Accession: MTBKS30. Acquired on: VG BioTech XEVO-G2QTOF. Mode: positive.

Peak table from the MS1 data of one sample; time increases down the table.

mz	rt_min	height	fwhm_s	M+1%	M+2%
179.033	2.67	1.4e3	4	-	-
266.156	2.67	8.7e2	1	-	-
193.133	2.67	1.2e3	4	-	-
266.159	2.67	1.2e3	1	20	-
660.248	2.68	1.8e3	4	-	-
496.236	2.68	6.4e2	1	-	-
165.051	2.68	1.1e3	2	-	-
390.175	2.69	8.3e2	2	-	-
448.201	2.69	6.6e2	1	-	-
184.068	2.69	9.5e2	2	-	-
181.049	2.69	1.6e3	4	-	-
133.028	2.69	7.2e2	3	-	-
1116.193	2.69	6.9e2	1	102	36
239.094	2.70	1.3e3	4	16	-
354.094	2.70	6.9e2	3	-	-
145.027	2.70	6.8e2	3	-	-
496.236	2.70	6.2e2	1	37	-
353.086	2.70	1.6e3	3	-	-
177.054	2.70	1.3e3	3	-	-
165.054	2.70	1.2e3	1	-	-
393.058	2.70	1.4e3	4	-	-
165.046	2.71	9.6e2	2	-	-
328.122	2.71	6.5e2	3	-	-
325.091	2.71	1.1e3	4	-	-
660.254	2.72	1.2e3	1	-	-
339.157	2.72	6.8e2	1	-	-
321.145	2.72	6.9e2	3	-	-
449.196	2.72	6.5e2	2	-	-
346.133	2.73	1.1e3	3	-	-
382.212	2.73	6.2e2	2	-	-
375.106	2.73	1.1e3	2	-	-
339.155	2.73	8.1e2	2	-	-
132.044	2.74	1.9e3	3	-	-
113.060	2.74	1.2e3	3	-	-
382.206	2.74	6.9e2	2	-	-
331.116	2.76	6.6e2	1	-	-
660.176	2.77	8.0e2	3	-	-
331.117	2.78	1.4e3	1	-	-
213.076	2.78	7.7e2	2	-	-
196.097	2.78	1.3e3	3	-	-
121.062	2.78	7.5e2	1	-	-
95.085	2.78	1.1e3	2	-	-
196.061	2.80	8.5e2	3	-	-
121.065	2.80	9.9e2	4	-	-
573.268	2.81	9.1e2	1	-	-
520.275	2.81	9.0e2	1	-	-
281.100	2.82	1.1e3	3	-	-
573.275	2.82	6.1e2	1	-	-
520.271	2.82	1.1e3	2	29	-
153.109	2.82	6.9e2	2	-	-
443.234	2.82	6.2e2	1	-	-
413.142	2.82	1.4e3	3	-	-
146.059	2.82	8.9e2	3	-	-
660.171	2.83	6.0e2	1	-	-
302.122	2.83	9.4e2	3	-	-
458.241	2.83	5.8e2	1	-	-
691.189	2.84	6.0e2	1	-	-
341.086	2.84	6.8e2	2	-	-
691.180	2.84	6.5e2	2	-	-
179.034	2.85	1.8e3	3	-	-
140.070	2.85	6.5e2	2	-	-
709.204	2.88	5.9e2	1	-	-
465.106	2.88	1.2e3	1	-	-
691.191	2.88	7.3e2	1	-	-
181.085	2.89	8.6e2	2	-	-
217.157	2.91	9.2e2	1	-	-
242.140	2.91	5.8e2	2	-	-
295.114	2.92	5.9e2	2	-	-
611.157	2.92	1.2e3	1	-	-
466.105	2.93	8.0e2	2	-	-
320.154	2.93	8.5e2	1	-	-
611.161	2.93	1.3e3	2	-	-
137.059	2.93	8.3e2	3	-	-
628.159	2.94	9.1e2	3	-	-
466.138	2.94	7.8e2	1	42	-
776.210	2.95	8.3e2	1	28	-
466.131	2.96	6.7e2	1	-	-
514.183	2.97	1.3e3	1	-	-
181.085	2.97	8.8e2	3	-	-
235.145	2.97	6.6e2	3	-	-
205.122	2.97	9.8e2	4	-	-
465.100	2.98	6.8e2	1	-	-
627.163	2.98	7.0e2	1	-	-
158.961	3.00	1.3e3	14	-	-
319.154	3.00	1.1e3	1	13	-
225.148	3.01	8.9e2	3	-	-
130.158	3.02	7.3e2	3	-	-
493.220	3.02	8.9e2	1	-	-
493.205	3.03	6.2e2	1	-	-
450.120	3.03	8.0e2	1	-	-
197.081	3.04	1.1e3	2	-	-
493.219	3.04	1.0e3	2	-	-
165.056	3.04	6.5e2	2	-	-
450.112	3.04	1.5e3	2	-	-
318.155	3.04	1.2e3	2	-	-
443.229	3.04	7.9e2	2	-	-
332.207	3.05	9.2e2	4	-	-
596.169	3.05	6.5e2	2	-	-
393.065	3.06	6.9e2	1	-	-
400.159	3.07	6.4e2	3	-	-
119.085	3.07	6.1e2	2	-	-
337.091	3.08	6.7e2	3	-	-
133.101	3.08	5.9e2	3	-	-
353.197	3.08	1.6e3	2	-	-
393.059	3.08	1.8e3	3	-	-
191.143	3.08	1.8e3	3	-	-
176.151	3.08	9.7e2	3	-	-
181.049	3.08	9.7e2	4	-	-
611.150	3.08	8.7e2	1	-	-
145.028	3.08	6.5e2	1	-	-
559.113	3.09	1.6e3	2	55	-
179.033	3.09	6.2e2	3	-	-
173.132	3.09	1.5e3	3	-	-
169.050	3.09	1.4e3	3	-	-
354.093	3.09	1.0e3	3	-	-
332.206	3.09	9.4e2	1	-	-
357.110	3.10	9.5e2	2	-	-
498.199	3.10	1.8e3	3	20	-
158.959	3.10	6.9e2	1	-	-
398.198	3.12	8.0e2	1	-	-
165.053	3.12	6.8e2	3	-	-
219.149	3.13	1.6e3	4	-	-
398.203	3.13	8.4e2	6	-	-
426.235	3.15	1.1e3	3	18	-
419.130	3.15	1.1e3	4	-	-
596.173	3.15	6.1e2	3	-	-
211.096	3.16	6.4e2	3	-	-
402.187	3.17	6.1e2	1	-	-
450.110	3.17	7.8e2	1	-	-
654.260	3.18	1.2e3	3	-	-
787.228	3.18	9.8e2	3	-	-
402.187	3.19	6.2e2	2	-	-
227.164	3.19	9.3e2	2	-	-
787.233	3.20	1.3e3	3	-	-
640.281	3.21	1.2e3	3	40	-
788.237	3.22	6.2e2	2	-	-
440.148	3.22	9.5e2	2	-	-
145.029	3.22	1.4e3	3	-	-
222.077	3.22	7.4e2	3	-	-
495.220	3.22	7.5e2	4	-	-
407.076	3.22	1.5e3	2	-	-
370.124	3.22	1.2e3	3	-	-
642.287	3.22	5.8e2	3	-	-
368.109	3.23	8.7e2	4	-	-
422.140	3.23	6.2e2	2	-	-
443.228	3.23	7.2e2	3	-	-
758.223	3.23	6.5e2	1	-	-
370.118	3.24	6.8e2	1	-	-
607.282	3.24	6.1e2	3	-	-
638.239	3.25	5.7e2	1	-	-
449.222	3.25	8.9e2	1	-	-
626.282	3.25	9.9e2	1	-	-
606.276	3.26	1.8e3	2	38	10
457.077	3.26	1.1e3	2	-	-
632.197	3.26	6.1e2	1	58	-
296.107	3.26	1.3e3	1	25	-
174.076	3.26	1.0e3	2	-	-
833.284	3.26	8.4e2	1	-	-
667.253	3.26	5.8e2	1	-	-
241.072	3.26	1.6e3	2	-	-
805.312	3.26	1.5e3	2	37	22
115.039	3.26	1.4e3	2	-	-
843.271	3.26	8.2e2	2	-	-
631.710	3.26	8.1e2	1	95	-
425.144	3.26	7.8e2	1	-	-
264.120	3.26	7.2e2	1	-	-
829.296	3.26	6.8e2	1	33	-
91.055	3.26	6.7e2	3	-	-
937.355	3.26	6.6e2	1	-	-
404.164	3.26	6.5e2	1	-	-
187.076	3.26	6.2e2	2	-	-
422.137	3.26	5.9e2	1	-	-
697.260	3.27	1.8e3	2	-	-
832.276	3.27	1.3e3	3	71	-
193.049	3.27	6.4e2	1	-	-
145.050	3.27	1.7e3	3	-	-
133.049	3.27	1.6e3	3	-	-
625.278	3.27	1.1e3	1	-	-
271.117	3.27	8.3e2	2	-	-
163.060	3.27	1.6e3	3	-	-
589.198	3.27	1.6e3	2	26	-
247.082	3.27	1.3e3	3	-	-
858.225	3.27	1.2e3	3	-	-
832.771	3.27	1.0e3	1	75	-
205.086	3.27	1.0e3	3	-	-
277.094	3.27	9.2e2	2	-	-
565.213	3.27	8.5e2	2	-	-
391.123	3.27	6.9e2	1	-	-
1234.434	3.27	5.7e2	1	76	-
127.039	3.27	1.4e3	4	-	-
229.072	3.27	1.2e3	2	-	-
937.367	3.27	7.7e2	1	43	-
805.334	3.27	7.1e2	1	-	-
264.125	3.27	7.1e2	2	-	-
253.109	3.27	6.4e2	2	-	-
667.242	3.27	6.1e2	1	-	-
97.028	3.27	2.0e3	3	-	-
223.060	3.27	1.0e3	2	-	-
822.335	3.27	6.3e2	2	42	-
757.230	3.27	6.2e2	2	-	-
211.061	3.28	1.1e3	2	-	-
457.157	3.28	1.2e3	2	-	-
859.231	3.28	9.0e2	2	29	-
698.260	3.28	6.8e2	2	-	-
430.121	3.28	6.8e2	2	28	-
806.322	3.28	6.2e2	0	-	-
638.247	3.28	1.4e3	1	-	-
1033.841	3.28	6.7e2	2	-	-
631.199	3.28	1.6e3	3	-	-
365.137	3.28	6.6e2	2	-	-
425.140	3.28	9.9e2	4	-	-
326.143	3.29	1.3e3	2	-	-
457.167	3.29	6.1e2	0	-	-
147.117	3.29	6.0e2	2	-	-
456.073	3.29	1.6e3	5	-	-
443.115	3.29	1.0e3	2	-	-
805.303	3.29	8.7e2	0	-	-
85.029	3.29	8.5e2	3	-	-
697.248	3.29	7.9e2	1	-	-
247.080	3.29	7.7e2	1	-	-
241.070	3.29	8.1e2	1	28	-
1041.404	3.29	8.1e2	2	48	-
207.138	3.29	5.9e2	1	-	-
449.221	3.30	8.8e2	3	-	-
859.218	3.30	6.5e2	2	-	-
422.198	3.30	8.8e2	3	-	-
457.078	3.30	8.6e2	2	-	-
620.245	3.30	7.9e2	1	-	-
1040.412	3.30	1.9e3	2	-	-
302.123	3.30	1.3e3	2	21	-
206.083	3.30	1.1e3	3	-	-
1041.433	3.30	6.0e2	2	-	-
1042.433	3.31	1.7e3	2	-	-
627.307	3.31	1.6e3	1	29	-
206.080	3.31	8.8e2	2	-	-
182.081	3.31	1.7e3	3	16	-
627.300	3.32	1.2e3	1	37	-
590.279	3.32	7.5e2	2	-	-
140.071	3.32	6.7e2	3	-	-
609.293	3.32	1.9e3	3	39	-
624.267	3.32	6.4e2	1	-	-
620.256	3.32	1.8e3	3	-	-
273.181	3.32	1.4e3	2	-	-
191.107	3.32	6.0e2	3	-	-
227.128	3.33	1.5e3	3	-	-
1042.423	3.33	7.6e2	1	39	-
427.138	3.33	6.6e2	1	-	-
209.117	3.33	1.0e3	3	-	-
624.289	3.33	8.7e2	2	-	-
1042.444	3.33	8.3e2	1	-	-
359.172	3.33	5.7e2	3	-	-
389.157	3.34	6.0e2	1	38	-
207.065	3.34	7.8e2	3	-	-
199.132	3.34	7.8e2	3	-	-
273.182	3.34	7.0e2	1	-	-
481.181	3.35	1.7e3	3	-	-
396.258	3.35	6.0e2	1	-	-
463.173	3.35	5.7e2	2	-	-
389.158	3.35	1.4e3	3	-	-
137.059	3.35	9.1e2	2	-	-
578.227	3.35	8.7e2	1	-	-
625.281	3.35	1.1e3	1	-	-
127.111	3.35	9.1e2	3	-	-
171.138	3.36	1.6e3	3	17	-
153.126	3.36	6.4e2	2	-	-
179.107	3.36	1.4e3	3	-	-
227.127	3.36	7.1e2	1	-	-
396.262	3.36	6.5e2	2	-	-
415.137	3.36	1.6e3	3	-	-
422.240	3.36	1.0e3	1	-	-
198.119	3.36	8.0e2	1	-	-
1026.440	3.36	6.8e2	1	-	-
427.175	3.37	7.4e2	1	-	-
441.117	3.37	6.7e2	1	40	-
307.093	3.37	1.6e3	4	19	-
974.477	3.37	7.6e2	2	-	-
1026.457	3.37	6.5e2	2	-	-
1026.437	3.38	8.5e2	1	-	-
1142.510	3.38	7.5e2	1	-	-
225.148	3.38	6.6e2	1	-	-
427.167	3.38	1.0e3	1	-	-
365.136	3.38	9.1e2	3	-	-
1000.457	3.38	1.6e3	2	-	-
519.245	3.38	1.5e3	2	-	-
627.290	3.38	1.1e3	2	-	-
1013.494	3.39	1.0e3	1	-	-
1018.472	3.39	5.9e2	1	-	-
423.203	3.39	6.8e2	3	-	-
1012.491	3.39	1.5e3	2	-	-
387.204	3.39	6.3e2	2	-	-
1142.525	3.39	6.1e2	1	85	-
427.172	3.39	1.7e3	2	27	-
371.208	3.39	6.5e2	2	-	-
151.112	3.40	1.4e3	3	15	-
434.273	3.40	1.0e3	2	28	-
133.101	3.40	9.9e2	4	-	-
978.384	3.40	7.3e2	1	49	35
642.298	3.40	7.3e2	1	-	-
640.271	3.40	6.3e2	1	-	-
404.186	3.40	6.3e2	2	-	-
208.140	3.40	6.0e2	1	-	-
389.163	3.40	6.5e2	1	-	-
355.104	3.40	6.6e2	1	25	-
197.116	3.40	1.3e3	1	-	-
167.143	3.40	2.0e3	3	-	-
640.287	3.40	6.4e2	1	37	-
179.034	3.40	9.1e2	3	-	-
519.254	3.40	7.1e2	1	-	-
642.289	3.41	8.6e2	1	21	-
609.309	3.41	5.9e2	2	-	-
608.305	3.42	1.4e3	1	-	-
640.291	3.43	7.1e2	1	-	-
240.160	3.43	1.2e3	6	-	-
622.266	3.44	8.6e2	1	-	-
195.066	3.44	6.1e2	3	-	-
438.197	3.44	6.2e2	3	-	-
147.043	3.44	8.8e2	2	-	-
643.295	3.44	7.9e2	3	28	-
588.265	3.44	1.2e3	2	42	-
151.075	3.45	1.2e3	3	-	-
458.260	3.45	6.8e2	3	-	-
625.284	3.45	7.1e2	1	-	-
329.104	3.45	8.0e2	1	-	-
640.283	3.45	6.3e2	1	-	-
430.225	3.45	1.8e3	1	-	-
608.296	3.45	7.3e2	1	-	-
330.186	3.46	1.4e3	1	-	-
440.114	3.46	9.1e2	1	-	-
219.174	3.46	8.3e2	1	-	-
201.165	3.46	6.5e2	2	-	-
430.228	3.47	2.0e3	2	27	-
123.080	3.47	1.4e3	3	-	-
216.123	3.47	6.8e2	2	-	-
164.114	3.47	6.8e2	3	-	-
219.178	3.47	6.5e2	1	-	-
826.300	3.47	6.4e2	1	57	-
113.059	3.47	1.7e3	3	10	-
150.099	3.47	8.8e2	2	-	-
608.274	3.47	8.3e2	1	-	-
330.192	3.47	1.4e3	2	-	-
370.193	3.47	6.6e2	2	-	-
201.163	3.47	5.7e2	3	-	-
165.127	3.47	2.0e3	3	18	-
95.085	3.47	1.6e3	3	-	-
773.401	3.47	9.6e2	1	44	-
330.182	3.47	8.9e2	1	-	-
147.116	3.48	1.3e3	3	18	-
826.318	3.48	8.0e2	1	-	-
216.125	3.48	6.9e2	2	-	-
179.143	3.48	1.9e3	3	-	-
426.154	3.48	8.1e2	1	-	-
151.147	3.48	1.1e3	3	-	-
121.101	3.48	6.2e2	3	-	-
440.114	3.48	9.0e2	0	-	-
624.292	3.48	8.0e2	1	-	-
427.155	3.48	7.9e2	2	-	-
85.065	3.48	6.5e2	1	-	-
119.085	3.48	1.3e3	3	17	-
329.107	3.48	1.0e3	2	31	-
226.150	3.48	9.0e2	1	-	-
430.231	3.49	1.5e3	0	18	-
230.175	3.49	8.5e2	2	-	-
433.259	3.49	6.7e2	2	-	-
389.214	3.49	8.1e2	2	24	-
426.162	3.49	1.1e3	3	-	-
374.219	3.49	7.8e2	1	-	-
440.120	3.49	6.1e2	1	-	-
137.096	3.49	6.6e2	4	-	-
389.223	3.49	5.9e2	1	-	-
227.163	3.50	1.0e3	4	25	-
430.227	3.50	7.5e2	1	-	-
489.286	3.50	1.1e3	2	-	-
374.209	3.50	7.4e2	0	-	-
520.181	3.51	8.9e2	3	-	-
240.158	3.51	7.5e2	1	-	-
640.282	3.51	6.4e2	2	-	-
640.275	3.51	6.4e2	2	45	-
388.198	3.51	6.0e2	1	-	-
750.322	3.52	9.4e2	3	32	-
422.110	3.52	6.0e2	3	-	-
147.044	3.52	1.3e3	3	-	-
233.084	3.53	6.9e2	2	-	-
609.305	3.54	7.3e2	1	-	-
507.202	3.54	5.9e2	1	-	-
750.314	3.54	9.2e2	4	-	-
198.120	3.55	1.1e3	3	-	-
237.185	3.55	6.8e2	2	-	-
477.194	3.55	6.3e2	2	-	-
629.287	3.55	5.7e2	1	-	-
624.281	3.55	1.1e3	2	-	-
293.103	3.55	7.2e2	2	-	-
360.169	3.55	6.3e2	1	-	-
191.143	3.55	1.4e3	4	14	-
506.202	3.55	1.3e3	3	-	-
590.278	3.56	7.7e2	2	-	-
629.298	3.56	6.1e2	3	-	-
175.147	3.56	1.5e3	3	-	-
409.129	3.56	5.8e2	0	-	-
173.132	3.56	9.7e2	3	-	-
133.100	3.56	6.3e2	3	-	-
